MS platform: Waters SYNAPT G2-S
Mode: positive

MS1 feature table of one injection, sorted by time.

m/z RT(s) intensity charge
177.127 171 9.3e2 -
915.747 171 5.4e2 -
313.110 171 4.3e2 -
371.167 172 1.7e3 -
133.101 172 1.6e3 -
306.132 172 1.3e3 -
175.112 172 1.1e3 -
341.194 172 6.5e2 -
102.013 172 4.1e2 -
291.137 172 4.0e2 -
236.093 172 4.0e2 -
491.117 173 8.1e3 -
349.137 173 7.6e3 -
235.108 173 4.1e3 -
331.126 173 4.0e3 -
277.118 173 3.1e3 -
315.086 173 3.0e3 -
268.155 173 2.6e3 -
134.097 173 2.4e3 -
250.144 173 2.3e3 -
121.065 173 1.9e3 -
151.112 173 1.5e3 -
249.148 173 1.3e3 -
193.122 173 1.1e3 -
147.117 173 1.1e3 -
429.208 173 7.6e2 -
149.060 174 4.3e3 -
237.149 174 2.0e3 -
197.117 174 1.1e3 -
181.050 174 1.1e3 -
257.081 174 1.0e3 -
413.178 174 6.8e2 -
321.168 174 6.3e2 -
223.094 174 6.0e2 -
263.165 174 4.3e2 -
249.114 174 4.1e2 -
195.174 175 7.1e3 1
121.101 175 7.1e3 1
213.185 175 7.0e3 1
427.168 175 5.4e3 1
447.092 175 4.5e3 -
389.216 175 3.8e3 1
107.086 175 3.5e3 -
135.117 175 2.3e3 -
235.167 175 2.1e3 1
214.085 175 1.8e3 -
442.128 175 1.6e3 -
371.206 175 1.6e3 -
469.074 175 1.5e3 -
443.134 175 1.3e3 -
149.133 175 1.2e3 -
109.101 175 1.1e3 -
285.131 175 9.3e2 -
525.132 175 9.3e2 -
395.226 175 7.7e2 -
433.180 175 7.5e2 -
277.143 175 5.9e2 -
267.121 175 5.0e2 -
137.133 175 4.6e2 -
387.162 176 4.5e3 1
267.157 176 2.9e3 -
203.128 176 2.3e3 -
185.117 176 1.2e3 -
317.101 176 8.2e2 -
157.122 176 8.1e2 -
431.096 176 7.2e2 -
150.091 176 5.7e2 -
449.107 177 6.3e3 -
466.134 177 6.2e3 -
226.144 177 3.3e3 -
179.034 177 2.1e3 -
123.044 177 1.9e3 -
227.070 177 1.0e3 -
320.154 177 4.5e2 -
244.154 177 4.1e2 -
423.176 177 4.0e2 -
346.222 178 3.7e3 -
394.197 178 5.6e2 -
144.992 178 5.0e2 -
130.050 180 5.3e3 -
151.075 180 3.2e3 -
109.065 180 1.3e3 -
111.080 180 1.2e3 -
175.148 180 1.1e3 -
248.130 180 1.0e3 -
346.131 180 6.4e2 -
203.107 180 5.7e2 -
166.086 180 4.2e2 -
147.080 180 3.9e2 -
225.110 180 3.9e2 -
266.138 181 4.8e3 1
269.172 181 2.8e3 -
241.143 181 2.0e3 -
330.135 181 1.8e3 -
275.091 181 1.4e3 -
149.096 181 1.4e3 -
407.166 181 1.4e3 -
297.167 181 1.3e3 -
181.123 181 9.8e2 -
161.098 181 9.7e2 -
309.166 181 9.4e2 -
401.141 181 8.5e2 -
195.136 181 8.0e2 -
231.138 181 6.2e2 -
297.076 181 5.3e2 -
264.121 182 4.4e3 -
125.096 182 3.3e3 -
167.107 182 1.8e3 -
191.143 182 1.8e3 -
139.112 182 9.3e2 -
369.150 182 7.7e2 -
205.085 182 5.1e2 -
447.091 183 6.8e3 1
209.153 183 8.9e2 -
211.169 183 6.9e2 -
385.184 183 6.0e2 -
251.162 184 7.9e3 -
237.148 184 5.7e3 1
271.060 184 4.7e3 -
308.104 184 2.8e3 -
219.138 184 2.5e3 1
479.165 184 2.0e3 -
280.095 184 4.2e2 -
419.133 185 5.8e3 -
457.088 185 5.4e3 -
123.044 185 4.5e3 -
107.049 185 2.2e3 -
309.111 185 2.1e3 -
339.122 185 1.1e3 -
263.164 185 4.7e2 -
465.073 186 5.1e3 -
464.066 186 5.0e3 -
411.154 186 3.9e3 -
149.060 186 2.4e3 -
212.089 186 2.1e3 -
547.068 186 2.1e3 -
319.060 186 1.3e3 -
455.120 186 1.2e3 -
692.122 186 7.9e2 -
102.046 186 7.6e2 -
246.043 186 7.3e2 -
617.232 186 5.3e2 -
144.081 186 5.1e2 -
293.019 186 3.7e2 -
181.086 187 2.5e3 -
244.028 187 2.2e3 -
313.162 187 2.0e3 -
304.060 187 1.4e3 -
193.159 187 8.0e2 -
250.045 187 7.6e2 -
330.227 187 7.2e2 -
232.054 187 6.3e2 -
498.082 187 4.4e2 -
267.122 187 4.2e2 -
199.075 187 3.9e2 -
277.047 188 2.7e3 1
471.089 188 1.4e3 -
302.194 188 1.1e3 -
413.214 188 1.1e3 -
299.054 188 6.5e2 -
201.127 188 4.8e2 -
237.123 189 5.4e3 -
279.134 189 3.4e3 -
150.091 189 9.2e2 -
346.167 189 5.9e2 -
327.132 189 5.1e2 -
413.995 189 5.0e2 -
335.022 190 4.5e3 1
253.143 190 1.2e3 -
311.146 190 6.7e2 -
224.128 190 5.0e2 -
350.164 190 3.8e2 -
365.101 191 7.7e3 1
133.065 191 6.9e3 -
255.102 191 5.0e3 1
147.044 191 4.6e3 -
226.144 191 4.5e3 1
339.122 191 4.0e3 -
285.112 191 3.5e3 -
263.054 191 2.8e3 -
401.121 191 2.7e3 -
347.091 191 2.4e3 -
860.247 191 2.0e3 -
165.055 191 1.8e3 -
193.122 191 1.8e3 -
189.054 191 1.6e3 -
337.107 191 1.5e3 -
219.066 191 1.3e3 -
151.112 191 1.2e3 -
135.081 191 1.1e3 -
473.051 191 1.1e3 -
219.105 191 5.2e2 -
211.133 191 5.0e2 -
463.092 191 5.0e2 -
225.149 191 4.7e2 -
269.136 192 2.1e3 -
137.059 192 9.0e2 -
295.165 192 7.8e2 -
503.122 192 6.9e2 -
188.047 192 5.7e2 -
199.021 192 5.3e2 -
358.220 192 5.2e2 -
259.097 193 2.4e3 -
452.154 193 9.1e2 -
345.151 193 6.9e2 -
791.096 193 3.9e2 -
238.144 194 7.5e3 -
156.066 194 5.7e3 -
163.112 194 4.8e3 -
240.160 194 3.5e3 -
121.101 194 3.1e3 -
191.143 194 1.5e3 -
135.117 194 1.5e3 -
209.154 194 8.0e2 -
133.102 194 6.1e2 -
353.032 194 4.9e2 -
1132.112 194 4.5e2 1
287.055 196 3.6e3 -
189.126 196 1.0e3 -
376.222 196 9.5e2 1
257.081 196 8.8e2 -
294.110 196 6.8e2 -
425.179 196 5.0e2 -
233.117 196 4.1e2 -
357.188 196 3.7e2 -
275.125 197 2.4e3 -
235.133 197 2.0e3 -
217.122 197 1.7e3 -
337.037 197 1.3e3 1
207.137 197 8.9e2 -
171.117 197 3.5e2 -
507.113 198 6.2e3 -
266.139 198 2.7e3 -
306.132 198 1.2e3 -
149.096 198 9.9e2 -
191.107 198 6.8e2 -
407.087 198 5.7e2 -
268.157 198 4.0e2 -
252.159 198 3.6e2 -
493.031 198 3.6e2 -
256.154 199 5.6e3 1
412.141 199 3.5e3 -
396.110 199 1.8e3 -
181.122 199 1.5e3 -
239.126 199 1.4e3 -
477.100 199 1.2e3 -
235.094 199 6.7e2 -
371.167 199 4.2e2 -
224.128 199 3.7e2 -
227.060 200 2.9e3 1
280.152 200 1.9e3 -
460.131 200 1.3e3 -
233.077 200 1.1e3 -
165.127 200 9.4e2 -
273.103 200 8.0e2 -
209.049 200 7.7e2 -
258.169 200 5.0e2 -
415.163 201 2.6e3 -
211.094 201 2.0e3 -
161.060 201 1.6e3 -
287.091 201 1.5e3 -
401.176 201 1.0e3 -
265.142 201 8.7e2 -
216.139 201 7.5e2 -
418.279 201 6.2e2 -
297.168 201 4.6e2 -
267.157 201 4.2e2 -
195.121 201 3.5e2 -
134.096 202 5.9e3 -
261.121 202 5.5e3 -
197.129 202 3.8e3 -
251.126 202 1.2e3 -
311.183 202 8.6e2 -
221.129 202 8.1e2 -
330.136 202 5.2e2 -
337.163 202 3.9e2 -
307.151 202 3.9e2 -
285.076 203 2.8e3 1
295.152 203 1.6e3 -
226.144 203 1.1e3 -
273.113 203 6.6e2 -
199.181 203 6.0e2 -
267.137 203 4.7e2 -
202.123 203 4.4e2 -
466.170 203 4.3e2 -
279.156 203 4.2e2 -
265.106 204 4.9e2 -
153.055 204 4.0e2 -
460.211 205 2.1e3 -
193.121 205 1.4e3 -
311.148 205 8.4e2 -
287.059 205 5.1e2 -
130.065 206 3.6e3 -
293.138 206 2.1e3 -
197.081 206 1.8e3 -
541.802 206 1.3e3 2
358.222 206 1.0e3 -
197.117 206 8.5e2 -
165.091 206 6.9e2 -
141.091 207 4.8e3 1
170.117 207 2.3e3 -
193.086 207 2.1e3 -
216.123 207 1.8e3 -
198.113 207 1.6e3 -
314.103 207 6.1e2 -
151.076 207 4.7e2 -
309.166 207 4.1e2 -
260.089 207 4.1e2 -
508.180 208 1.6e3 -
229.123 208 1.5e3 -
254.071 208 1.4e3 -
279.120 208 1.0e3 -
219.137 208 7.7e2 -
237.147 208 6.5e2 -
247.133 209 1.5e3 -
315.123 209 1.2e3 -
344.154 209 7.0e2 -
301.072 209 6.8e2 -
205.122 209 4.9e2 -
297.112 209 4.8e2 -
177.091 209 3.8e2 -
201.115 210 7.7e3 -
209.117 210 4.7e3 1
234.148 210 4.6e3 -
275.125 210 4.2e3 -
233.141 210 3.8e3 -
411.162 210 2.0e3 -
106.065 210 2.0e3 -
168.102 210 1.9e3 -
235.132 210 1.8e3 -
342.053 210 1.5e3 -
144.081 210 1.3e3 -
181.086 210 1.2e3 -
132.081 210 8.6e2 -
186.091 210 7.0e2 -
202.105 210 5.8e2 -
178.087 210 4.1e2 -
174.057 210 3.5e2 -
195.099 212 2.7e3 -
356.243 212 1.2e3 -
109.101 212 8.4e2 -
205.085 212 8.0e2 -
147.044 212 6.8e2 -
357.003 212 6.2e2 -
287.055 212 4.9e2 -
162.022 213 2.2e3 -
385.182 213 1.4e3 -
215.127 213 7.0e2 -
210.112 213 3.5e2 -
256.154 214 2.1e3 1
383.167 214 1.2e3 -
351.017 214 1.1e3 -
238.145 214 8.8e2 -
121.101 214 4.8e2 -
211.169 215 5.1e3 1
133.101 215 5.0e3 1
193.158 215 3.9e3 1
425.154 215 3.3e3 -
278.136 215 2.8e3 1
541.093 215 2.8e3 1
369.190 215 2.6e3 1
387.201 215 2.2e3 -
119.086 215 1.7e3 -
374.251 215 9.9e2 -
233.151 215 9.5e2 -
105.070 215 7.9e2 -
441.120 215 7.0e2 -
181.123 215 6.1e2 -
351.179 215 3.9e2 -
339.178 215 3.5e2 -
158.096 215 3.5e2 -
425.151 216 3.0e3 -
344.197 216 1.7e3 -
153.092 216 1.1e3 -
259.096 216 8.6e2 -
223.094 216 7.4e2 -
301.162 216 6.4e2 -
374.254 216 5.8e2 -
308.146 217 2.1e3 -
254.139 217 1.9e3 -
294.131 217 1.6e3 -
179.106 217 1.6e3 -
341.218 217 1.3e3 -
272.149 217 1.1e3 -
268.153 217 8.1e2 -
461.107 218 1.6e3 -
151.112 218 7.8e2 -
264.125 218 3.8e2 -
277.047 218 3.5e2 -
372.238 219 3.8e3 -
385.184 219 7.4e2 -
107.049 219 5.0e2 -
165.055 219 5.0e2 -
376.214 219 4.8e2 -
265.141 220 8.5e2 -
398.252 220 3.7e2 -
513.138 221 8.7e2 -
227.127 221 8.1e2 -
103.008 221 4.7e2 -
269.136 221 3.6e2 -
